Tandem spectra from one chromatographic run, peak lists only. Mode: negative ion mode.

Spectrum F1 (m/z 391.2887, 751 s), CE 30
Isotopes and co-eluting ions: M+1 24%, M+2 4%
145.442, 8.0
213.364, 93.2
331.266, 100.0

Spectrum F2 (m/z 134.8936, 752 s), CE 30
99.925, 1.1
102.852, 0.6
134.894, 100.0

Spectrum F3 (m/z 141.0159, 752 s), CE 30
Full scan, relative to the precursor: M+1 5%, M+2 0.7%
93.269, 69.9
115.919, 100.0
116.125, 75.3

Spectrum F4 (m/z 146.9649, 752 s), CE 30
115.510, 100.0
121.268, 86.6
132.708, 91.2

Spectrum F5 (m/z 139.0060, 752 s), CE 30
96.959, 100.0
139.006, 33.1

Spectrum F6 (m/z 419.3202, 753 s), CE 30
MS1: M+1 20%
83.501, 25.1
99.043, 24.1
113.060, 45.3
217.995, 100.0
264.500, 24.2

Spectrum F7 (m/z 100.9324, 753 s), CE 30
99.925, 44.9
100.932, 100.0
100.953, 0.8

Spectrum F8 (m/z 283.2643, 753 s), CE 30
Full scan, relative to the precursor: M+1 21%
70.814, 1.3
214.157, 0.6
283.264, 100.0

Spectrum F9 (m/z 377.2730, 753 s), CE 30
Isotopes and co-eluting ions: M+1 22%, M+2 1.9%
74.510, 61.4
115.920, 75.3
158.975, 82.5
220.675, 100.0
374.623, 65.9

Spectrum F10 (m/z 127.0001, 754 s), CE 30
72.886, 94.3
74.393, 100.0
91.450, 99.0

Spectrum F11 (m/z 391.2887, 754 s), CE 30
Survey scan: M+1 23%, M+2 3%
87.043, 10.5
304.239, 10.4
331.268, 100.0
382.726, 10.2

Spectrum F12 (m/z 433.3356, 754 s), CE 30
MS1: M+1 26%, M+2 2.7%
184.126, 16.3
216.274, 45.4
244.976, 21.2
331.268, 100.0
373.314, 65.8

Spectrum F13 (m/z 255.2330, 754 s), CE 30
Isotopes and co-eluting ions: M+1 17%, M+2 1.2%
255.151, 0.6
255.233, 100.0
255.297, 1.1

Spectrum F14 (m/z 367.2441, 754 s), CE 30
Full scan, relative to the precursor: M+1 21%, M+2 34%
108.107, 44.3
152.383, 54.3
203.252, 57.3
220.689, 100.0
279.400, 49.9

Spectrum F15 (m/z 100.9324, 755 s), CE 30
99.925, 42.5
100.932, 100.0

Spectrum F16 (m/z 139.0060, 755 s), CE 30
96.959, 100.0
139.006, 32.6

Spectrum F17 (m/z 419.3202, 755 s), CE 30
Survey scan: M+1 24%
113.059, 79.8
268.990, 89.6
311.719, 100.0
315.081, 88.4
337.086, 78.6

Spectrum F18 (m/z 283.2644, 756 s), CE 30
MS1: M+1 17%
214.166, 0.7
283.264, 100.0

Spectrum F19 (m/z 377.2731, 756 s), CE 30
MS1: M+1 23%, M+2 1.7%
115.920, 100.0
158.974, 44.1
240.915, 29.1
243.726, 25.1
319.689, 25.1
345.169, 29.9

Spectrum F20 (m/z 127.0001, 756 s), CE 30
94.868, 80.8
94.953, 89.9
101.130, 76.4
103.084, 73.8
109.050, 75.9
111.031, 79.1
112.923, 87.7
112.977, 77.8
115.129, 80.4
116.966, 99.2
120.061, 72.3
121.157, 75.3
124.137, 85.7
125.080, 100.0

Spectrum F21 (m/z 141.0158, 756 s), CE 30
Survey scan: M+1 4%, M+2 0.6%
70.072, 47.5
99.924, 59.8
115.920, 100.0
126.106, 48.2

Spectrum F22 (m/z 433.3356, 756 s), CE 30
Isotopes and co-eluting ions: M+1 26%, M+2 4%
216.264, 100.0
262.142, 19.3
331.267, 68.6
373.315, 35.6
421.050, 19.5

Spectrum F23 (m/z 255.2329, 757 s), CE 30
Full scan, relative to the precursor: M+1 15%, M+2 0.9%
115.919, 0.6
255.233, 100.0

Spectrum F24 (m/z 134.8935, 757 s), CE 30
99.925, 2.2
134.894, 100.0

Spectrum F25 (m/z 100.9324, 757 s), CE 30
99.925, 41.9
100.932, 100.0

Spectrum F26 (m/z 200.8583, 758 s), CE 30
99.925, 51.9
158.892, 3.5
200.858, 100.0

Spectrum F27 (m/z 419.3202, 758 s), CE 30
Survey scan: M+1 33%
74.073, 31.3
88.854, 29.8
108.486, 32.0
217.685, 100.0
255.233, 41.8

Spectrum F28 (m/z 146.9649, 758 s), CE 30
146.986, 100.0

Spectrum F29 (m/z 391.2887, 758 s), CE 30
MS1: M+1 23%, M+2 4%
105.803, 12.5
122.277, 12.3
154.457, 11.6
215.520, 30.2
267.424, 13.4
331.267, 100.0

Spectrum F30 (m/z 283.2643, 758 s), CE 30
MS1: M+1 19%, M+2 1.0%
214.173, 1.1
283.264, 100.0

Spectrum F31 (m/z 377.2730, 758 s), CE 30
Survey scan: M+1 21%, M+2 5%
100.933, 35.6
115.920, 100.0
158.975, 32.7
214.975, 16.3
217.823, 18.3
285.999, 16.4
321.215, 16.9

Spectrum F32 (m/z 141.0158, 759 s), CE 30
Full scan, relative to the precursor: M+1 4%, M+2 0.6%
72.170, 74.3
83.765, 79.8
99.925, 95.5
115.920, 84.0
120.500, 100.0

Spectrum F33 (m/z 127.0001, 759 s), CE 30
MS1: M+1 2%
72.506, 100.0
74.763, 83.7
113.223, 89.8

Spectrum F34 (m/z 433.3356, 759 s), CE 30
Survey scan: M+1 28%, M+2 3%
72.894, 12.1
176.134, 14.7
216.273, 60.7
244.976, 23.7
283.263, 14.6
331.267, 100.0
373.314, 69.5

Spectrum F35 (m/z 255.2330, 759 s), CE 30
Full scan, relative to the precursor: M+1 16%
115.920, 1.0
255.233, 100.0

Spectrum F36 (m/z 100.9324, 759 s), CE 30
99.925, 40.6
100.932, 100.0

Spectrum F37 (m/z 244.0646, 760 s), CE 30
99.924, 3.6
100.932, 42.0
115.920, 100.0
116.928, 5.5
132.922, 3.3
158.975, 42.3
184.043, 20.0
217.901, 10.0

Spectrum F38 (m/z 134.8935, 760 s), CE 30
99.924, 2.1
134.894, 100.0

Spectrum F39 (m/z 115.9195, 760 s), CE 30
73.538, 2.3
87.669, 2.0
95.767, 1.9
99.925, 24.5
115.920, 100.0

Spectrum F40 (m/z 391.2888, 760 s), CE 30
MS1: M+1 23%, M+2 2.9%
115.919, 12.0
218.010, 26.4
275.059, 9.3
331.267, 100.0

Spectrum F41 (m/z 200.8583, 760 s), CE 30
99.925, 50.3
158.892, 3.6
200.858, 100.0

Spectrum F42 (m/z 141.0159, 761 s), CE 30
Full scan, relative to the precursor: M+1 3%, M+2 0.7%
83.175, 75.0
99.924, 100.0
115.919, 99.0

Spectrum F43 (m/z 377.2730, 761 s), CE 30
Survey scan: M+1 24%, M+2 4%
100.933, 47.3
115.920, 100.0
158.974, 88.7
200.858, 10.8
214.876, 8.1
341.996, 7.8

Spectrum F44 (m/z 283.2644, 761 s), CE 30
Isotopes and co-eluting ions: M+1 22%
70.814, 1.3
283.264, 100.0

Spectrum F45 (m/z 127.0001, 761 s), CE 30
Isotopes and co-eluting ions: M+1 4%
83.501, 100.0
97.411, 90.5

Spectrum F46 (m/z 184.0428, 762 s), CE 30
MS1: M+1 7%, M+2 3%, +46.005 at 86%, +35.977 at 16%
72.992, 1.7
76.969, 6.0
94.979, 3.0
116.034, 1.4
166.032, 13.4
182.027, 1.8
184.043, 100.0

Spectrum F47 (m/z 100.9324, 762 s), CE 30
83.930, 0.6
100.932, 100.0

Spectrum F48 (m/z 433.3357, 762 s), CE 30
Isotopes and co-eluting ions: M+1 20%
76.244, 54.7
108.290, 68.6
207.464, 75.4
219.660, 100.0
340.702, 67.6
426.705, 68.6
426.774, 70.7

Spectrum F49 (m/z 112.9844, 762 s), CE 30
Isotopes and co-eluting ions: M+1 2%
74.938, 28.7
84.989, 100.0
91.079, 41.1
95.952, 36.9
104.986, 33.2
112.984, 43.1

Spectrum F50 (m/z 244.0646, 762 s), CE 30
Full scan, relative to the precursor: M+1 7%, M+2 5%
100.932, 38.3
115.920, 100.0
158.975, 34.0
166.032, 11.4
184.043, 90.3
215.755, 7.3
217.900, 11.7

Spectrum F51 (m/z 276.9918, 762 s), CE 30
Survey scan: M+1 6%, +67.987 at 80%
112.984, 63.0
127.000, 100.0
141.016, 11.4

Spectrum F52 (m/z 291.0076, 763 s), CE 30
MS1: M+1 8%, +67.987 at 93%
127.000, 100.0
141.016, 46.2

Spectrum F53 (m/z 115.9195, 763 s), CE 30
89.014, 2.5
99.925, 18.7
102.982, 2.0
115.920, 100.0

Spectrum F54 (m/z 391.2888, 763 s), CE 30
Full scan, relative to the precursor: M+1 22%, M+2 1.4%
100.932, 33.0
115.920, 91.2
158.974, 100.0
217.189, 10.9
217.211, 7.1
327.202, 6.5
331.269, 50.2

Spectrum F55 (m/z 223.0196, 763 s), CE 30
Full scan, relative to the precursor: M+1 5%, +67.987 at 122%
92.928, 4.2
99.005, 5.2
99.924, 7.9
141.016, 100.0
141.052, 4.4
176.949, 7.3
199.851, 11.1

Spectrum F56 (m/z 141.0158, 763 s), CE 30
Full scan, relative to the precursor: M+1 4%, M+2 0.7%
100.679, 87.0
102.023, 100.0

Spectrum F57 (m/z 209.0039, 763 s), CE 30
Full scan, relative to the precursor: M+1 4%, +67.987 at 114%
84.989, 6.8
127.000, 100.0
127.036, 11.1
141.016, 23.6
166.983, 5.2
191.056, 4.8

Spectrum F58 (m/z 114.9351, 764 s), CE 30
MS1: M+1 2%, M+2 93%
97.930, 0.7
114.935, 100.0

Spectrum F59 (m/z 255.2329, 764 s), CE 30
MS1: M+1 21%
115.920, 1.5
186.929, 0.5
255.233, 100.0

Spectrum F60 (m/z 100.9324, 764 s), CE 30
99.925, 44.0
100.932, 100.0

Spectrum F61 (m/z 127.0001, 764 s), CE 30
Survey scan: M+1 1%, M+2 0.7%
71.101, 91.1
76.862, 100.0
102.811, 88.6

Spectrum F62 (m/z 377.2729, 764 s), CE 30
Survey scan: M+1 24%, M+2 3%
123.703, 50.0
130.898, 42.6
158.976, 63.2
216.555, 100.0
216.575, 55.1
278.399, 46.7

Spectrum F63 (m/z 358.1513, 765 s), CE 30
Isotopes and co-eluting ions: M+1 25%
166.032, 19.1
184.043, 100.0
252.174, 4.7
298.129, 60.0
325.933, 7.1

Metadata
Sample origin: Homo sapiens
Acquired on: Thermo Q Exactive HF hybrid Orbitrap
Treatment: fatty acid supplementation
Method: reversed phase C18, negative mode
Material: iPSC-derived cardiomyocytes
Time: 6 days
Genotype: HADHA mutant
Mass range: lowmz
Project: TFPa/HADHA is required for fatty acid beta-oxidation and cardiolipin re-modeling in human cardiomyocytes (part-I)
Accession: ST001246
